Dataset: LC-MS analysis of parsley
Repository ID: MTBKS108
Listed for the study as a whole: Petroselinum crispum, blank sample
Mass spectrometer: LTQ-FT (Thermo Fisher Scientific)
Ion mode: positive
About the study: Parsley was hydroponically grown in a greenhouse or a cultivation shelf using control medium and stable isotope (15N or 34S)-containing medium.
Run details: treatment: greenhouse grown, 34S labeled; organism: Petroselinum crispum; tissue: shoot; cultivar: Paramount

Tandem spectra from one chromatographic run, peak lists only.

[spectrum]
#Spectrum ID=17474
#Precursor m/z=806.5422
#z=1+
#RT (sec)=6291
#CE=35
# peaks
{455.285, 33}
{459.237, 22}
{525.411, 21}
{605.148, 35}
{643.579, 41}
{673.620, 50}
{677.619, 28}
{745.380, 29}
{747.573, 40}
{748.326, 39}
{749.482, 95}
{766.342, 22}
{788.736, 24}
{789.445, 100}

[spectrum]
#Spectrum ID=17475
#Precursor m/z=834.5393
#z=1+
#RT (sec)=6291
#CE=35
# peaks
{261.211, 11}
{313.363, 60}
{317.339, 6}
{335.342, 41}
{539.303, 41}
{561.265, 33}
{573.520, 100}
{590.882, 25}
{591.504, 72}
{609.275, 19}
{781.432, 13}
{799.403, 45}
{816.590, 14}
{817.440, 94}

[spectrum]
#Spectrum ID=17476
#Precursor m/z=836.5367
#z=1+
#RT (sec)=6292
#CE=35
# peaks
{313.334, 32}
{314.363, 27}
{335.234, 23}
{541.264, 23}
{542.282, 24}
{563.417, 15}
{564.254, 16}
{573.514, 22}
{574.479, 75}
{591.342, 17}
{592.396, 69}
{802.310, 52}
{819.512, 18}
{820.253, 100}

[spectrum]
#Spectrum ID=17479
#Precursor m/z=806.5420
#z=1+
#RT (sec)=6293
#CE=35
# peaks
{405.878, 42}
{431.165, 25}
{445.160, 22}
{495.525, 40}
{595.094, 44}
{619.687, 43}
{633.541, 26}
{661.859, 29}
{747.529, 64}
{749.012, 25}
{749.665, 52}
{758.231, 21}
{775.304, 29}
{789.510, 100}

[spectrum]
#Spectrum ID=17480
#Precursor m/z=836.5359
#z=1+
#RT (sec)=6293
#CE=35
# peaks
{313.301, 45}
{314.377, 22}
{335.259, 25}
{336.345, 21}
{542.286, 23}
{564.321, 22}
{573.482, 24}
{574.469, 85}
{591.357, 23}
{592.374, 79}
{784.422, 20}
{802.515, 54}
{819.661, 26}
{820.370, 100}

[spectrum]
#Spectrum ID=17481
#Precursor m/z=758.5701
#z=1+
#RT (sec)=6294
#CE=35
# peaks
{463.303, 29}
{473.447, 51}
{497.786, 55}
{504.497, 29}
{547.263, 34}
{604.498, 29}
{624.646, 26}
{627.477, 51}
{681.522, 28}
{700.612, 48}
{711.372, 27}
{714.083, 29}
{742.038, 67}
{742.760, 100}

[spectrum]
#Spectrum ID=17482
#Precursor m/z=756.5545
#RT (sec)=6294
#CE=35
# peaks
{379.258, 15}
{478.432, 26}
{500.263, 31}
{531.477, 12}
{573.790, 16}
{599.490, 59}
{643.612, 67}
{644.535, 100}
{693.287, 34}
{695.570, 18}
{721.435, 26}
{724.364, 13}
{737.688, 23}
{738.572, 47}

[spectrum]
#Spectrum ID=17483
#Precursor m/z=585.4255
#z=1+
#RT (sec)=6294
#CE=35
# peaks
{259.291, 9}
{325.367, 7}
{335.223, 7}
{337.139, 8}
{355.130, 7}
{371.374, 9}
{429.168, 8}
{475.536, 12}
{489.433, 10}
{493.507, 53}
{504.074, 10}
{511.495, 14}
{549.341, 14}
{567.508, 100}

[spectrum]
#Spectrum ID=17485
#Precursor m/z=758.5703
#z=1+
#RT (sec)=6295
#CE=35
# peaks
{395.144, 13}
{478.516, 97}
{490.744, 12}
{496.401, 100}
{502.389, 92}
{575.695, 21}
{583.856, 12}
{600.595, 18}
{645.927, 14}
{677.588, 14}
{704.232, 10}
{706.179, 14}
{725.644, 13}
{739.902, 20}

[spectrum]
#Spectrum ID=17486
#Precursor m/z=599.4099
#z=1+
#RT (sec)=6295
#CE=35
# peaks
{181.071, 5}
{209.179, 5}
{221.022, 12}
{299.232, 6}
{359.244, 6}
{377.286, 11}
{391.415, 9}
{419.362, 7}
{441.389, 5}
{507.383, 60}
{541.534, 12}
{543.359, 8}
{563.508, 12}
{581.381, 100}

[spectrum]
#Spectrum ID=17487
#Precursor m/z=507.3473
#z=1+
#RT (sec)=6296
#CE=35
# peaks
{255.246, 9}
{256.281, 8}
{269.159, 21}
{285.285, 9}
{325.318, 10}
{371.223, 11}
{389.204, 15}
{391.204, 11}
{405.307, 30}
{419.280, 13}
{447.484, 21}
{449.284, 13}
{471.457, 18}
{489.367, 100}

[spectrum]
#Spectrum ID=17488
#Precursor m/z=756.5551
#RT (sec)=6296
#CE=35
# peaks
{500.438, 19}
{542.221, 13}
{594.647, 13}
{599.042, 22}
{643.648, 83}
{644.540, 100}
{675.393, 11}
{696.534, 12}
{699.491, 13}
{707.272, 16}
{712.599, 12}
{721.606, 12}
{738.328, 37}
{739.357, 35}

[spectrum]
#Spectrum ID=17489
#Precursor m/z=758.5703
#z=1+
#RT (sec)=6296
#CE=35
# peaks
{255.839, 19}
{366.305, 17}
{428.973, 21}
{495.862, 19}
{496.484, 15}
{497.340, 21}
{504.678, 17}
{603.467, 29}
{615.414, 22}
{628.113, 23}
{671.282, 20}
{702.571, 47}
{741.890, 24}
{742.643, 100}

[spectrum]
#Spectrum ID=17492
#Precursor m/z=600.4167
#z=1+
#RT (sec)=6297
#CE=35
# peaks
{190.102, 6}
{287.237, 7}
{352.272, 10}
{377.276, 6}
{391.291, 5}
{393.379, 5}
{413.228, 6}
{442.299, 14}
{508.215, 39}
{542.458, 7}
{544.284, 9}
{564.344, 11}
{582.333, 100}
{585.664, 6}

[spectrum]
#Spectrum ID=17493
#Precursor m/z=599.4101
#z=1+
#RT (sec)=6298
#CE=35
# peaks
{209.122, 8}
{221.166, 25}
{223.228, 8}
{237.028, 8}
{373.443, 8}
{377.450, 10}
{391.069, 14}
{441.471, 8}
{507.378, 65}
{525.378, 9}
{541.495, 11}
{563.370, 8}
{580.937, 11}
{581.538, 100}

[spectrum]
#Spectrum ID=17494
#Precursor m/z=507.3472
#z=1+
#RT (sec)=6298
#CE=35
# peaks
{151.132, 11}
{255.271, 11}
{269.264, 16}
{271.141, 16}
{285.233, 10}
{323.398, 10}
{389.355, 16}
{391.204, 9}
{405.423, 20}
{423.413, 10}
{447.414, 16}
{461.209, 8}
{471.499, 20}
{489.410, 100}

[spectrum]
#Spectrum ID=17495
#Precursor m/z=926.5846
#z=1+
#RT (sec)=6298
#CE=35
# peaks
{744.440, 24}
{815.817, 40}
{838.868, 50}
{867.002, 100}
{868.914, 21}
{895.584, 40}
{908.924, 61}

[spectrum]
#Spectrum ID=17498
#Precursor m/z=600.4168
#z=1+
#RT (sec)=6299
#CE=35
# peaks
{206.866, 8}
{221.045, 7}
{285.172, 6}
{352.392, 9}
{378.318, 8}
{392.263, 7}
{449.315, 6}
{507.448, 7}
{508.428, 39}
{516.151, 6}
{542.585, 11}
{564.417, 7}
{568.210, 7}
{582.384, 100}

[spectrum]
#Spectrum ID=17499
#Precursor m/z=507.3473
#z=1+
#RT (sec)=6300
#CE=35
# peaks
{219.156, 9}
{255.297, 18}
{269.139, 13}
{271.149, 13}
{323.104, 14}
{337.342, 7}
{389.276, 8}
{405.426, 14}
{419.207, 9}
{423.322, 10}
{447.407, 17}
{461.054, 7}
{471.514, 20}
{489.436, 100}

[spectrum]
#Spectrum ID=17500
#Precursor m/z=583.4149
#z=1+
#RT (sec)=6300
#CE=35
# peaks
{267.092, 9}
{337.165, 14}
{403.370, 9}
{427.348, 8}
{445.375, 27}
{491.482, 14}
{515.204, 16}
{519.178, 17}
{525.385, 13}
{533.440, 9}
{551.170, 10}
{555.272, 12}
{564.726, 10}
{565.407, 100}

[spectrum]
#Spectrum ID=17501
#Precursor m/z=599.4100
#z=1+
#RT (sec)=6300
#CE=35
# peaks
{209.104, 10}
{221.230, 18}
{271.248, 8}
{364.370, 9}
{365.380, 8}
{377.093, 11}
{391.253, 11}
{417.459, 8}
{419.355, 11}
{431.472, 9}
{507.389, 73}
{541.465, 14}
{563.482, 20}
{581.510, 100}

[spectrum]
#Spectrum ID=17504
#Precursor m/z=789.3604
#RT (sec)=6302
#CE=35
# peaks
{485.229, 9}
{684.999, 16}
{722.885, 100}

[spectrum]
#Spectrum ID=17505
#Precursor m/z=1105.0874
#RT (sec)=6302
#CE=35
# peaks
{512.840, 64}
{709.212, 28}
{795.381, 28}
{876.628, 100}
{1033.008, 95}

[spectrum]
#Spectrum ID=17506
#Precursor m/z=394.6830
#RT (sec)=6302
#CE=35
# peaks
{147.066, 64}
{229.869, 18}
{231.210, 16}
{250.195, 21}
{303.312, 36}
{321.217, 16}
{323.027, 45}
{325.302, 16}
{335.218, 16}
{349.900, 44}
{350.998, 23}
{367.450, 98}
{376.159, 100}
{377.207, 92}

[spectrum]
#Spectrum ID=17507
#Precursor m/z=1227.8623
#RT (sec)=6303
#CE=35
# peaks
{961.252, 30}
{1161.236, 100}

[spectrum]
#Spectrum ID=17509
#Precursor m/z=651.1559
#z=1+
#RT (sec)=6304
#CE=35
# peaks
{271.103, 100}
{433.117, 5}
{475.152, 3}
{519.148, 57}
{565.057, 5}

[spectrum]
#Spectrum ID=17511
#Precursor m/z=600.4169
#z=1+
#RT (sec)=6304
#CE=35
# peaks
{178.940, 10}
{221.168, 35}
{236.981, 17}
{324.993, 16}
{352.334, 38}
{365.272, 15}
{442.332, 12}
{507.310, 17}
{508.434, 100}
{520.314, 35}
{567.323, 11}
{581.773, 21}
{582.419, 93}
{585.192, 12}

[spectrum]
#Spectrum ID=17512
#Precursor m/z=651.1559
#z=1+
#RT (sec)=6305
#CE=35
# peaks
{271.038, 100}
{272.107, 76}
{273.098, 60}
{405.266, 3}
{434.030, 2}
{435.169, 7}
{475.131, 2}
{477.192, 3}
{519.101, 17}
{520.153, 43}
{521.186, 93}
{566.425, 5}
{567.218, 10}
{635.164, 2}

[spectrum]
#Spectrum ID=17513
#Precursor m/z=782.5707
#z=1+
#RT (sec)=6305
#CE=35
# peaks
{455.328, 34}
{502.312, 44}
{512.143, 23}
{520.590, 19}
{533.344, 37}
{601.565, 22}
{675.636, 32}
{703.953, 19}
{716.081, 64}
{719.240, 26}
{731.976, 24}
{758.236, 39}
{763.943, 100}
{769.934, 19}

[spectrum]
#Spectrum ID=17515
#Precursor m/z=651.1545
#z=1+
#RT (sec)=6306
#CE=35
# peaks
{271.006, 100}
{433.147, 6}
{475.242, 3}
{519.122, 59}
{565.096, 6}

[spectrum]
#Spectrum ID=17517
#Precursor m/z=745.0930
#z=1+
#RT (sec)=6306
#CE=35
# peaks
{571.992, 3}
{673.901, 5}
{703.477, 18}
{704.108, 100}
{721.190, 10}
{721.927, 6}

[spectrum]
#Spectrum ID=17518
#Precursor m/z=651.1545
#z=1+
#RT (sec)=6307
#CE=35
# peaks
{271.066, 100}
{272.036, 72}
{273.156, 59}
{405.258, 3}
{433.213, 3}
{435.135, 5}
{476.286, 2}
{477.234, 5}
{519.001, 17}
{520.227, 36}
{521.227, 86}
{566.075, 3}
{567.170, 10}
{635.201, 2}

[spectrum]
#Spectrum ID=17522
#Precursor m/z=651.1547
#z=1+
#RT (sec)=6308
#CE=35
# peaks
{271.087, 100}
{272.138, 36}
{403.206, 2}
{433.122, 4}
{434.075, 3}
{475.154, 3}
{476.129, 2}
{519.129, 51}
{520.110, 37}
{565.081, 4}
{566.152, 4}

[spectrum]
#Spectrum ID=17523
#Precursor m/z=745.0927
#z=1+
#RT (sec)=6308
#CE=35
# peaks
{674.039, 4}
{704.000, 100}
{721.522, 15}

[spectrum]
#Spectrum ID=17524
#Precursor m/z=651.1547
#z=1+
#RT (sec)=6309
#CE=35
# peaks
{271.053, 100}
{272.073, 73}
{273.160, 50}
{405.190, 3}
{433.095, 3}
{434.099, 3}
{435.260, 6}
{477.218, 5}
{503.270, 2}
{519.101, 17}
{520.158, 33}
{521.218, 82}
{567.213, 8}
{635.279, 4}

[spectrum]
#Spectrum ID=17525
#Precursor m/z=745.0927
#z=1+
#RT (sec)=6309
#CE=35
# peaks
{613.992, 3}
{674.431, 3}
{687.074, 2}
{699.980, 15}
{704.010, 22}
{704.979, 100}
{721.859, 3}
{722.588, 13}

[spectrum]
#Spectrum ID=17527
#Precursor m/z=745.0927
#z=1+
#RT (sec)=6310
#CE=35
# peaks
{571.893, 3}
{673.892, 3}
{703.949, 100}
{720.812, 3}
{721.597, 13}

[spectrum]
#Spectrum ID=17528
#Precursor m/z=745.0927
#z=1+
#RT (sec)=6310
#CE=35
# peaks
{614.080, 4}
{657.304, 2}
{673.770, 2}
{674.989, 3}
{681.892, 3}
{686.722, 2}
{700.148, 11}
{704.247, 18}
{705.000, 100}
{720.757, 2}
{721.914, 5}
{722.648, 13}
{727.620, 2}

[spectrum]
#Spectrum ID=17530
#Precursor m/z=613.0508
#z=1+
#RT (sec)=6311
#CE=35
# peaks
{341.965, 2}
{571.992, 100}
{588.798, 7}
{589.663, 27}
{594.748, 3}

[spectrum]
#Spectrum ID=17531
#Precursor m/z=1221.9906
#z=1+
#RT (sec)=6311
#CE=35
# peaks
{766.017, 5}
{778.011, 11}
{858.104, 3}
{865.996, 4}
{878.019, 23}
{879.053, 6}
{890.040, 15}
{977.959, 24}
{978.996, 8}
{990.003, 52}
{990.937, 7}
{1070.076, 4}
{1089.967, 100}
{1090.933, 18}

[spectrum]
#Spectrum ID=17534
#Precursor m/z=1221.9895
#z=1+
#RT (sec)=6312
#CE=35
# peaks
{666.047, 3}
{766.060, 5}
{777.979, 7}
{866.051, 4}
{878.028, 21}
{879.031, 4}
{890.033, 15}
{977.955, 26}
{979.034, 7}
{990.019, 50}
{991.073, 6}
{1070.042, 4}
{1089.992, 100}
{1091.036, 19}

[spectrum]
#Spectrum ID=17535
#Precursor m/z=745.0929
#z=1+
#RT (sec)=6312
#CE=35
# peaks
{649.349, 3}
{673.654, 4}
{675.245, 4}
{681.750, 5}
{687.436, 2}
{700.057, 23}
{704.276, 17}
{704.977, 100}
{709.027, 5}
{721.789, 3}
{722.585, 14}
{727.541, 7}
{728.432, 2}

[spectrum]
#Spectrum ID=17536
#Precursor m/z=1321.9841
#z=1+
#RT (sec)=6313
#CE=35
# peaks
{765.967, 4}
{866.019, 7}
{877.961, 18}
{879.059, 4}
{977.977, 31}
{978.929, 7}
{990.013, 29}
{991.037, 5}
{1077.954, 19}
{1079.048, 6}
{1090.014, 71}
{1090.967, 12}
{1189.949, 100}
{1190.984, 15}

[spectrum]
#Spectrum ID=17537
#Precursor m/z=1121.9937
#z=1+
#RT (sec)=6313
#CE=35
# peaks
{665.953, 4}
{678.075, 4}
{766.031, 6}
{767.107, 3}
{778.030, 13}
{779.035, 4}
{790.071, 7}
{877.966, 27}
{879.040, 9}
{889.990, 34}
{891.141, 7}
{970.014, 4}
{989.996, 100}
{991.100, 20}

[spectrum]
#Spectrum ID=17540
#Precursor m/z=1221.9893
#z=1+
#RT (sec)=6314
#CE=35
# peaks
{666.078, 3}
{765.959, 6}
{777.968, 8}
{865.975, 4}
{877.998, 21}
{879.023, 6}
{890.056, 17}
{978.028, 25}
{978.992, 7}
{989.954, 49}
{990.986, 7}
{1070.000, 3}
{1089.924, 100}
{1091.040, 18}

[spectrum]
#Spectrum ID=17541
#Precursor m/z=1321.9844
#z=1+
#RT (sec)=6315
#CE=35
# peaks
{765.973, 5}
{866.078, 6}
{878.033, 17}
{977.982, 27}
{979.057, 5}
{990.004, 30}
{991.029, 4}
{1077.971, 21}
{1078.996, 6}
{1089.981, 65}
{1091.040, 11}
{1190.006, 100}
{1191.011, 14}
{1321.993, 79}

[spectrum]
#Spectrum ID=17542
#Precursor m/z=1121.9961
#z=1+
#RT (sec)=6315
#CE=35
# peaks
{666.110, 4}
{678.154, 3}
{765.987, 5}
{778.042, 17}
{778.948, 3}
{790.073, 5}
{857.978, 3}
{878.003, 30}
{879.001, 9}
{890.014, 34}
{891.085, 5}
{969.998, 5}
{989.986, 100}
{991.070, 16}

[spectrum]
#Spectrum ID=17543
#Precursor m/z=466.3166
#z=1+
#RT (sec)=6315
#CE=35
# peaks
{355.320, 21}
{406.856, 17}
{408.154, 21}
{419.834, 27}
{420.891, 35}
{422.107, 22}
{424.937, 22}
{430.114, 38}
{436.311, 20}
{438.993, 15}
{443.874, 22}
{445.301, 25}
{447.991, 100}
{449.247, 24}

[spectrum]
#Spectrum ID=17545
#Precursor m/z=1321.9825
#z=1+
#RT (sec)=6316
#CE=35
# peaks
{766.037, 6}
{866.028, 6}
{878.003, 17}
{977.992, 25}
{978.967, 5}
{989.974, 31}
{990.964, 5}
{1077.998, 22}
{1078.959, 6}
{1089.925, 71}
{1090.991, 11}
{1189.949, 100}
{1191.000, 16}
{1321.970, 82}

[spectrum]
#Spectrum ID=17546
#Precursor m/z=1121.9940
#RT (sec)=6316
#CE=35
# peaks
{666.003, 3}
{766.018, 5}
{766.983, 3}
{778.021, 12}
{779.062, 3}
{790.077, 5}
{857.966, 3}
{877.992, 27}
{878.978, 8}
{890.029, 31}
{891.104, 5}
{970.055, 3}
{990.007, 100}
{990.996, 17}

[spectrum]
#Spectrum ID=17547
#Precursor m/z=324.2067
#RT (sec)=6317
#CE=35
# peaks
{212.200, 3}
{268.131, 100}
{282.999, 2}
{305.908, 2}

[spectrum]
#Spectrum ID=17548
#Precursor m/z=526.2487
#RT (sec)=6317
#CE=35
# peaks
{437.753, 31}
{453.481, 30}
{466.036, 34}
{467.571, 48}
{480.527, 29}
{481.841, 35}
{484.836, 69}
{503.106, 29}
{504.122, 33}
{507.651, 100}
{508.314, 82}
{509.199, 45}
{510.539, 29}
{516.624, 27}

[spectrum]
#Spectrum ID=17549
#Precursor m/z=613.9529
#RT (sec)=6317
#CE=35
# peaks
{452.043, 26}
{539.531, 20}
{568.088, 16}
{570.594, 18}
{571.618, 21}
{572.968, 100}
{583.788, 25}
{586.147, 18}
{589.848, 18}
{590.531, 38}
{595.251, 15}
{596.144, 19}
{598.194, 14}
{599.128, 16}

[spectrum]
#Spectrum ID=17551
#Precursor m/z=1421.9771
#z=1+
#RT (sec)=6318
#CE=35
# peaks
{766.006, 4}
{866.014, 7}
{878.062, 8}
{966.036, 6}
{977.945, 30}
{979.052, 3}
{1077.923, 32}
{1079.017, 4}
{1089.997, 53}
{1177.957, 16}
{1189.984, 95}
{1190.950, 5}
{1289.932, 100}
{1291.033, 5}

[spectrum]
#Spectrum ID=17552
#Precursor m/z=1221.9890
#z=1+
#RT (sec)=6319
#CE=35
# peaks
{779.181, 7}
{878.152, 11}
{879.042, 20}
{890.146, 7}
{891.060, 14}
{978.182, 11}
{979.067, 23}
{980.119, 4}
{990.038, 15}
{991.099, 52}
{992.198, 6}
{1090.086, 25}
{1091.009, 100}
{1092.043, 11}

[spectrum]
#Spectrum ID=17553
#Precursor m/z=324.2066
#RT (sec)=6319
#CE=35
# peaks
{212.141, 3}
{268.103, 100}

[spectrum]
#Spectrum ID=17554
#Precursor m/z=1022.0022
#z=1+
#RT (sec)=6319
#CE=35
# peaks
{566.000, 2}
{666.035, 6}
{667.080, 3}
{677.973, 10}
{679.033, 3}
{757.971, 3}
{778.010, 29}
{779.111, 9}
{790.040, 18}
{791.069, 4}
{870.011, 4}
{889.991, 100}
{891.108, 16}
{1022.012, 33}

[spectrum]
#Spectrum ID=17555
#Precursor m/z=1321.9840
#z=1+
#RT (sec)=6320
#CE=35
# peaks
{877.986, 20}
{879.072, 15}
{978.026, 23}
{978.999, 23}
{989.970, 25}
{990.986, 24}
{1078.007, 16}
{1078.953, 18}
{1089.914, 53}
{1090.984, 60}
{1189.948, 69}
{1191.001, 91}
{1192.057, 12}
{1321.969, 100}

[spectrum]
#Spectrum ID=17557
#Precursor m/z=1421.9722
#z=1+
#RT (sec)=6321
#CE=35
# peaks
{865.938, 6}
{877.943, 6}
{965.905, 4}
{978.012, 22}
{979.160, 3}
{1077.890, 19}
{1090.016, 39}
{1178.013, 8}
{1189.937, 60}
{1190.766, 3}
{1270.054, 3}
{1290.004, 68}
{1291.083, 5}
{1421.961, 100}
